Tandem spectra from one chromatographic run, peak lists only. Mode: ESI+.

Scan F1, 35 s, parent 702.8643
430.9161,0.04 362.9260,0.17 226.9515,1.00 158.9640,0.45 90.9772,0.33

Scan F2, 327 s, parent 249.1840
249.1831,1.00 231.1747,0.08 225.1457,0.04 213.1643,0.08 189.1638,0.53 187.1484,0.05
179.1074,0.07 175.1123,0.06 165.0918,0.05 151.0760,0.11 147.1180,0.11 147.0808,0.09
143.9974,0.06 135.1176,0.04 133.1013,0.23 133.0652,0.08 131.0863,0.04 121.0656,0.08
119.0858,0.31 117.0707,0.06 109.1024,0.04 107.0866,0.06 105.0702,0.42 97.9958,0.03
95.0864,0.05 93.0709,0.12 91.0550,0.13 84.9606,0.10 81.0706,0.04 79.0550,0.09

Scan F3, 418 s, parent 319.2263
319.2247,0.68 301.2164,0.23 189.1638,1.00 181.1013,0.12 177.0911,0.30 161.0971,0.11
151.0753,0.18 149.0963,0.34 147.1169,0.17 145.1009,0.08 139.0754,0.18 135.1169,0.12
133.1015,0.24 131.0859,0.15 129.0702,0.09 125.0602,0.14 123.0809,0.16 121.1015,0.19
119.0857,0.61 117.0700,0.20 115.0393,0.40 113.0602,0.19 111.0809,0.25 109.1013,0.09
107.0861,0.24 107.0497,0.16 105.0702,0.41 97.0652,0.39 95.0862,0.11 93.0704,0.36
91.0597,0.08 91.0550,0.44 87.0447,0.89 85.1015,0.10 81.0706,0.20 79.0549,0.21

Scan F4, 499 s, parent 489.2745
489.2739,1.00 453.2971,0.18 321.9821,0.02 309.3224,0.03 309.2907,0.02 226.9521,0.08
216.9231,0.10 193.9736,0.02 158.9641,0.06 94.0858,0.02 93.0933,0.02 90.9772,0.09
90.1135,0.02 80.9485,0.07

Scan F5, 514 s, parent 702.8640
430.9137,0.05 362.9254,0.16 226.9515,1.00 158.9642,0.53 90.9772,0.39

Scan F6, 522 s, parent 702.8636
430.9150,0.05 362.9256,0.15 226.9516,1.00 158.9640,0.50 90.9771,0.38

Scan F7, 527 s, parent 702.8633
362.9264,0.18 226.9515,1.00 158.9641,0.48 90.9772,0.38

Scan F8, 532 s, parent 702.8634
362.9262,0.17 226.9515,1.00 158.9641,0.49 90.9772,0.34

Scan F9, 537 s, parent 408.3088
406.2905,0.05 309.3374,0.05 266.1721,0.26 250.1774,1.00 248.1617,0.09 236.1624,0.06
221.1750,0.26 206.1518,0.16 192.1357,0.14 178.1198,0.15 164.1047,0.18 150.0886,0.16
136.0735,0.12 122.0580,0.10 108.0424,0.11 94.0268,0.40 81.0191,0.82

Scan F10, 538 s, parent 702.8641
430.9145,0.05 362.9263,0.18 294.9398,0.05 226.9515,1.00 158.9641,0.44 90.9772,0.35

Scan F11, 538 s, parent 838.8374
430.9138,0.15 362.9266,0.22 294.9402,0.05 226.9514,1.00 158.9641,0.38 90.9771,0.31

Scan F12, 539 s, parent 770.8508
430.9136,0.09 362.9259,0.15 226.9515,1.00 158.9641,0.44 90.9771,0.32

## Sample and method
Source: Stachytarpheta cayennensis
Instrument: Q Exactive
Run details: extract: methanol-water (4:1); latitude and longitude as deposited: 21.64 N, 158.07 W; material: plant; method: C18 reverse phase, positive mode, Q Exactive
Dataset: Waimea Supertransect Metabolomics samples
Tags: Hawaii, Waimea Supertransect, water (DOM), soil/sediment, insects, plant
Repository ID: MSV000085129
